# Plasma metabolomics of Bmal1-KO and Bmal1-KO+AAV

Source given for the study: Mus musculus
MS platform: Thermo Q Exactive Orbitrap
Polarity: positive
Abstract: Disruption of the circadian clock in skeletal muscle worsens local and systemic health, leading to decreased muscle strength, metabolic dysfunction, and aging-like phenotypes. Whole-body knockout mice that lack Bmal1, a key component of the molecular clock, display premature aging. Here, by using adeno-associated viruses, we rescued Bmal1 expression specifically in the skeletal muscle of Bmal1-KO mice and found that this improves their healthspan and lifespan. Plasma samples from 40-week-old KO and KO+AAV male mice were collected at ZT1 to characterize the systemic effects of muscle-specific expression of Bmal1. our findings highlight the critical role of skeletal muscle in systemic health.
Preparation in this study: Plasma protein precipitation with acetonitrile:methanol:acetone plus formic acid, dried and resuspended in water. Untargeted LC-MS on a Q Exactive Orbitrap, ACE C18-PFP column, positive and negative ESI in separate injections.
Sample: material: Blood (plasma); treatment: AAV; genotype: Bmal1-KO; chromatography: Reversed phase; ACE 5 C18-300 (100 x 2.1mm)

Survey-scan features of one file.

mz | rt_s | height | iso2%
149.045 | 533 | 1.5e5 | -
167.055 | 534 | 1.4e5 | -
250.146 | 534 | 1.6e5 | -
164.037 | 534 | 1.6e5 | -
621.839 | 534 | 2.9e5 | -
156.042 | 539 | 6.6e5 | -
166.086 | 539 | 6.0e5 | -
162.091 | 539 | 4.3e5 | -
120.081 | 539 | 4.0e5 | -
145.035 | 539 | 2.5e5 | -
190.086 | 539 | 2.0e5 | -
230.078 | 539 | 1.3e5 | -
180.159 | 540 | 2.0e5 | -
107.070 | 540 | 5.0e5 | -
208.190 | 540 | 4.2e5 | -
89.060 | 540 | 2.1e5 | -
146.060 | 541 | 6.8e5 | -
245.128 | 541 | 1.9e5 | -
260.185 | 542 | 1.4e5 | -
197.117 | 543 | 1.9e5 | -
223.096 | 544 | 1.3e5 | -
233.091 | 544 | 1.1e6 | -
461.932 | 545 | 2.6e5 | -
130.065 | 545 | 2.4e5 | -
81.521 | 545 | 4.8e5 | -
218.138 | 545 | 2.7e5 | -
224.037 | 546 | 1.1e6 | 4
246.019 | 546 | 6.0e5 | 4
261.993 | 546 | 1.3e5 | -
238.107 | 546 | 6.8e5 | -
162.054 | 546 | 4.6e5 | -
186.148 | 546 | 1.3e5 | -
367.688 | 546 | 2.5e5 | -
734.370 | 546 | 1.4e5 | -
233.128 | 547 | 3.5e5 | -
255.109 | 547 | 2.4e5 | -
271.083 | 547 | 1.3e5 | -
81.521 | 547 | 3.8e5 | -
687.359 | 547 | 2.1e5 | -
262.164 | 548 | 2.2e5 | -
234.133 | 548 | 1.8e5 | -
217.106 | 549 | 9.0e5 | -
239.088 | 549 | 5.3e5 | -
186.112 | 549 | 1.3e5 | -
165.054 | 549 | 2.8e5 | -
147.044 | 549 | 1.3e5 | -
325.204 | 550 | 1.5e5 | -
153.054 | 552 | 2.8e5 | -
423.210 | 552 | 4.0e5 | -
199.096 | 552 | 1.4e5 | -
181.085 | 553 | 2.4e5 | -
239.138 | 554 | 2.5e5 | 12
201.184 | 554 | 1.5e5 | -
230.078 | 555 | 2.4e5 | -
105.070 | 555 | 2.1e5 | -
144.038 | 555 | 1.3e5 | -
133.065 | 555 | 1.2e5 | -
81.521 | 556 | 4.0e5 | -
122.547 | 556 | 6.0e5 | -
202.122 | 556 | 1.9e5 | -
520.265 | 556 | 1.5e5 | -
106.065 | 557 | 2.1e5 | -
178.086 | 558 | 4.3e5 | -
132.081 | 559 | 2.1e5 | -
81.521 | 559 | 4.4e5 | -
201.112 | 560 | 2.2e5 | -
294.169 | 560 | 2.2e5 | -
197.117 | 561 | 2.1e5 | -
81.521 | 562 | 4.6e5 | -
253.144 | 562 | 3.5e5 | -
252.158 | 563 | 3.8e5 | -
465.749 | 563 | 3.3e5 | -
195.065 | 563 | 2.0e5 | -
177.054 | 563 | 1.4e5 | -
316.138 | 563 | 7.6e5 | -
269.089 | 563 | 2.0e5 | -
263.091 | 563 | 2.0e5 | -
321.093 | 563 | 1.9e5 | -
201.102 | 563 | 1.3e5 | -
198.551 | 563 | 1.2e5 | -
210.059 | 564 | 2.8e5 | -
81.521 | 564 | 4.2e5 | -
265.081 | 564 | 2.0e5 | -
171.101 | 565 | 1.0e6 | -
189.112 | 565 | 7.2e5 | -
125.096 | 565 | 5.9e5 | -
81.521 | 565 | 4.5e5 | -
155.059 | 566 | 1.9e5 | -
188.070 | 566 | 1.7e5 | -
163.544 | 566 | 1.4e5 | -
130.065 | 566 | 2.7e5 | -
277.117 | 566 | 1.8e5 | -
160.075 | 566 | 1.7e5 | -
146.060 | 566 | 1.6e5 | -
152.036 | 566 | 1.4e5 | -
293.076 | 566 | 1.2e5 | -
81.521 | 567 | 3.9e5 | -
557.792 | 568 | 2.0e5 | -
81.521 | 569 | 5.2e5 | -
188.128 | 569 | 2.7e5 | -
148.075 | 570 | 6.5e5 | -
109.101 | 570 | 4.7e5 | -
173.117 | 570 | 2.7e5 | -
195.099 | 570 | 1.4e5 | -
81.521 | 571 | 4.5e5 | -
220.136 | 571 | 5.5e5 | 5
203.110 | 571 | 1.9e5 | -
239.161 | 571 | 2.1e5 | -
660.355 | 571 | 1.8e5 | -
660.021 | 572 | 1.8e5 | -
247.000 | 572 | 2.4e5 | -
183.079 | 572 | 1.5e5 | -
323.036 | 572 | 1.5e5 | -
436.159 | 573 | 6.2e5 | 4
243.101 | 573 | 4.9e5 | -
179.104 | 573 | 1.4e5 | -
441.114 | 573 | 1.6e5 | -
383.111 | 573 | 1.4e5 | -
479.752 | 574 | 8.5e5 | -
958.498 | 574 | 1.5e5 | 19
228.062 | 575 | 3.0e5 | -
544.638 | 575 | 1.7e5 | -
103.054 | 575 | 1.3e5 | -
188.128 | 575 | 2.4e5 | -
81.521 | 575 | 4.7e5 | -
265.142 | 575 | 1.2e5 | -
625.335 | 577 | 1.6e5 | -
251.161 | 577 | 1.2e5 | -
239.138 | 577 | 2.0e5 | -
81.521 | 580 | 4.4e5 | -
391.690 | 580 | 1.6e5 | -
218.211 | 582 | 6.9e5 | -
123.040 | 582 | 1.7e5 | -
239.125 | 582 | 1.2e5 | -
81.521 | 582 | 4.6e5 | -
141.091 | 584 | 8.7e5 | -
165.091 | 584 | 1.5e5 | -
81.521 | 584 | 4.6e5 | -
81.521 | 586 | 5.2e5 | -
201.112 | 586 | 1.3e5 | -
286.200 | 589 | 1.4e5 | -
81.521 | 590 | 5.6e5 | -
161.096 | 592 | 1.6e5 | -
178.035 | 593 | 1.6e5 | -
367.021 | 593 | 1.3e5 | -
125.096 | 594 | 6.1e5 | -
143.106 | 594 | 5.8e5 | -
122.547 | 594 | 5.9e5 | -
81.521 | 594 | 5.3e5 | -
73.532 | 594 | 1.3e5 | -
118.065 | 596 | 1.5e5 | -
185.117 | 597 | 4.2e5 | -
286.200 | 597 | 2.4e5 | -
202.143 | 597 | 1.4e5 | -
230.174 | 597 | 1.3e5 | -
156.042 | 597 | 5.8e5 | -
111.081 | 597 | 4.7e5 | -
261.111 | 597 | 1.3e5 | -
207.099 | 597 | 1.3e5 | -
167.106 | 597 | 3.1e5 | -
233.078 | 598 | 5.3e5 | -
149.059 | 598 | 2.7e5 | -
135.080 | 598 | 7.1e5 | -
107.049 | 598 | 1.6e5 | -
211.096 | 598 | 1.6e5 | -
215.127 | 601 | 1.9e5 | -
788.927 | 601 | 1.3e5 | -
536.294 | 602 | 3.3e5 | -
223.169 | 602 | 1.2e5 | -
203.127 | 602 | 2.8e5 | -
81.521 | 603 | 5.2e5 | -
130.065 | 603 | 4.3e5 | -
738.403 | 603 | 1.4e5 | -
435.127 | 603 | 2.0e5 | -
81.521 | 604 | 4.8e5 | -
687.879 | 604 | 2.8e5 | -
122.060 | 604 | 1.3e5 | -
157.158 | 606 | 1.3e5 | -
231.076 | 606 | 2.9e5 | -
175.169 | 606 | 1.7e5 | -
349.236 | 606 | 1.1e6 | 3
200.200 | 608 | 1.4e5 | -
530.828 | 608 | 1.3e5 | -
293.076 | 609 | 2.1e5 | -
141.127 | 610 | 2.9e5 | -
143.064 | 610 | 2.1e5 | -
199.132 | 611 | 2.6e5 | -
77.039 | 611 | 1.3e5 | -
248.052 | 611 | 5.8e5 | -
327.191 | 611 | 3.4e5 | -
223.049 | 611 | 2.4e5 | -
306.120 | 611 | 1.8e5 | -
140.036 | 611 | 1.6e5 | -
165.550 | 611 | 1.3e5 | -
162.031 | 612 | 1.0e6 | -
153.026 | 612 | 9.4e5 | -
152.560 | 612 | 4.2e5 | -
107.049 | 612 | 4.0e5 | -
162.054 | 612 | 5.5e5 | -
151.544 | 612 | 3.8e5 | -
118.065 | 612 | 2.8e5 | -
245.043 | 612 | 2.6e5 | -
164.069 | 612 | 2.4e5 | -
279.157 | 612 | 2.4e5 | -
230.174 | 612 | 1.8e5 | -
563.258 | 612 | 1.5e5 | -
212.164 | 612 | 1.5e5 | -
320.088 | 612 | 9.7e5 | 9
607.222 | 612 | 9.0e5 | -
585.240 | 612 | 3.8e5 | -
208.059 | 612 | 2.0e5 | -
77.039 | 612 | 1.4e5 | -
252.156 | 612 | 1.4e5 | -
310.200 | 612 | 4.1e5 | -
121.065 | 612 | 3.7e5 | -
326.096 | 612 | 3.6e5 | -
629.204 | 612 | 2.0e5 | -
162.533 | 612 | 1.7e5 | -
197.117 | 612 | 1.5e5 | -
286.201 | 612 | 1.4e5 | -
153.527 | 612 | 1.3e5 | -
84.064 | 612 | 1.9e5 | -
216.195 | 613 | 2.0e5 | -
185.153 | 613 | 1.8e5 | -
247.070 | 613 | 2.0e5 | -
155.106 | 614 | 7.3e5 | -
265.081 | 614 | 7.2e5 | -
221.091 | 614 | 4.8e5 | -
203.081 | 614 | 3.5e5 | -
209.114 | 614 | 3.1e5 | -
213.148 | 614 | 1.6e5 | -
187.132 | 614 | 4.3e5 | -
157.122 | 615 | 6.3e5 | -
202.143 | 615 | 8.0e5 | -
156.138 | 615 | 2.0e5 | -
160.133 | 615 | 1.3e5 | -
88.076 | 615 | 5.6e5 | -
81.521 | 615 | 5.0e5 | -
99.513 | 616 | 2.4e5 | -
192.047 | 616 | 1.5e5 | -
195.137 | 618 | 7.3e5 | -
135.117 | 618 | 3.3e5 | -
82.538 | 618 | 7.8e5 | -
73.532 | 622 | 1.2e5 | -
143.997 | 623 | 1.5e5 | -
191.164 | 624 | 3.7e5 | -
213.146 | 624 | 3.1e5 | -
171.138 | 626 | 9.4e5 | -
193.120 | 626 | 2.3e5 | -
81.521 | 626 | 5.9e5 | -
81.521 | 630 | 5.0e5 | -
130.050 | 630 | 1.6e5 | -
81.521 | 631 | 5.3e5 | -
288.216 | 632 | 2.5e5 | -
81.521 | 632 | 5.1e5 | -
202.143 | 633 | 2.1e5 | -
193.120 | 634 | 1.6e5 | -
310.200 | 635 | 3.8e5 | -
81.521 | 636 | 5.6e5 | -
156.042 | 637 | 5.4e5 | -
199.132 | 637 | 2.2e5 | -
81.521 | 637 | 5.3e5 | -
217.143 | 637 | 3.3e5 | -
224.127 | 639 | 2.5e5 | -
229.143 | 640 | 2.4e5 | -
211.132 | 640 | 1.3e5 | -
123.080 | 640 | 3.4e5 | -
299.109 | 641 | 7.8e5 | -
277.127 | 641 | 5.5e5 | -
203.091 | 641 | 2.2e5 | -
322.185 | 641 | 1.8e5 | -
248.185 | 641 | 1.6e5 | -
213.148 | 641 | 8.9e5 | -
81.521 | 641 | 5.7e5 | -
248.167 | 641 | 2.9e5 | -
253.141 | 641 | 2.1e5 | -
231.158 | 641 | 1.8e5 | -
167.143 | 641 | 1.6e5 | -
227.200 | 641 | 1.5e5 | -
267.192 | 641 | 1.3e5 | -
215.164 | 642 | 1.3e5 | -
226.143 | 642 | 1.3e5 | -
155.106 | 642 | 7.8e5 | -
244.190 | 643 | 1.1e6 | -
226.179 | 643 | 8.3e5 | -
266.172 | 643 | 3.1e5 | -
172.075 | 644 | 2.4e5 | -
189.078 | 644 | 1.3e5 | -
81.521 | 645 | 6.0e5 | -
223.169 | 646 | 2.0e5 | -
149.059 | 648 | 3.2e5 | -
131.049 | 648 | 1.8e5 | -
227.163 | 649 | 2.7e5 | -
230.174 | 649 | 1.2e5 | -
237.086 | 651 | 2.1e5 | -
167.070 | 653 | 6.3e5 | -
199.180 | 653 | 1.5e5 | -
81.521 | 654 | 5.9e5 | -
130.050 | 655 | 3.7e5 | -
201.148 | 655 | 5.0e5 | -
248.131 | 655 | 1.8e5 | -
224.127 | 656 | 7.1e5 | -
211.096 | 657 | 8.4e5 | -
268.224 | 658 | 1.6e5 | -
151.111 | 659 | 2.7e5 | -
228.159 | 659 | 1.7e5 | -
109.065 | 659 | 1.6e5 | -
81.521 | 660 | 5.6e5 | -
167.012 | 660 | 6.6e5 | -
202.216 | 660 | 3.2e5 | -
199.132 | 660 | 1.6e5 | -
237.123 | 661 | 1.3e5 | -
201.148 | 662 | 1.6e5 | -
254.135 | 664 | 4.3e5 | -
135.560 | 664 | 3.0e5 | -
276.117 | 664 | 2.2e5 | -
112.076 | 665 | 6.7e5 | -
86.097 | 665 | 4.9e5 | -
158.081 | 665 | 4.7e5 | -
126.555 | 665 | 2.6e5 | -
147.068 | 665 | 1.6e5 | -
169.122 | 666 | 4.6e5 | -
261.109 | 667 | 2.1e5 | -
81.521 | 667 | 5.9e5 | -
331.247 | 667 | 4.0e5 | -
295.226 | 667 | 3.1e5 | -
262.237 | 667 | 1.3e5 | -
353.229 | 667 | 1.3e5 | -
104.107 | 669 | 1.7e5 | -
269.210 | 669 | 1.5e5 | -
346.167 | 669 | 5.2e5 | 4
512.334 | 669 | 1.7e5 | -
231.158 | 669 | 5.1e5 | -
213.148 | 669 | 2.8e5 | -
167.143 | 669 | 1.8e5 | -
81.521 | 671 | 5.6e5 | -
235.130 | 672 | 1.4e5 | -
261.109 | 674 | 4.3e5 | -
239.127 | 674 | 2.1e5 | -
163.075 | 674 | 1.9e5 | -
331.247 | 674 | 6.5e5 | -
295.225 | 674 | 1.6e5 | -
313.236 | 674 | 1.5e5 | -
353.229 | 674 | 1.5e5 | -
243.158 | 675 | 1.7e5 | -
181.158 | 675 | 1.6e5 | -
327.140 | 676 | 2.0e5 | -
185.153 | 676 | 9.5e5 | -
155.143 | 676 | 2.0e5 | -
365.169 | 676 | 2.0e5 | -
192.138 | 676 | 6.8e5 | -
343.187 | 676 | 3.4e5 | -
207.135 | 676 | 2.6e5 | -
228.159 | 676 | 1.4e5 | -
195.174 | 677 | 2.2e5 | -
177.163 | 677 | 1.7e5 | -
231.137 | 678 | 2.7e5 | -
73.532 | 678 | 1.3e5 | -
122.547 | 678 | 5.3e5 | -
373.273 | 678 | 1.4e5 | -
274.183 | 678 | 3.2e5 | 5
181.085 | 679 | 5.3e5 | -
253.081 | 679 | 2.1e5 | -
209.092 | 679 | 1.7e5 | -
81.521 | 681 | 5.6e5 | -
134.045 | 682 | 2.7e5 | -
185.190 | 682 | 1.5e5 | -
223.132 | 682 | 1.4e5 | -
203.200 | 682 | 2.7e5 | -
272.185 | 683 | 2.7e5 | -
183.138 | 684 | 2.8e5 | -
104.030 | 686 | 1.2e5 | -
81.521 | 688 | 6.1e5 | -
228.159 | 688 | 4.5e5 | -
237.146 | 688 | 2.5e5 | -
201.184 | 688 | 3.7e5 | -
134.045 | 688 | 2.3e5 | -
250.177 | 689 | 7.2e5 | -
229.199 | 689 | 1.3e5 | -
228.195 | 690 | 9.4e5 | -
266.151 | 690 | 1.4e5 | -
228.232 | 691 | 6.5e5 | -
252.158 | 692 | 2.4e5 | -
104.107 | 692 | 1.7e5 | -
101.071 | 692 | 1.6e5 | -
95.044 | 692 | 2.4e5 | -
81.521 | 693 | 5.3e5 | -
215.164 | 693 | 4.7e5 | -
225.195 | 694 | 2.0e5 | -
229.121 | 694 | 4.1e5 | -
239.163 | 694 | 3.5e5 | -
261.145 | 694 | 1.5e5 | -
156.071 | 694 | 3.1e5 | -
145.028 | 695 | 1.1e6 | -
884.328 | 695 | 2.0e5 | -
145.530 | 695 | 1.8e5 | -
232.057 | 695 | 7.8e5 | -
77.039 | 695 | 3.7e5 | -
132.038 | 695 | 2.5e5 | -
553.246 | 695 | 1.7e5 | -
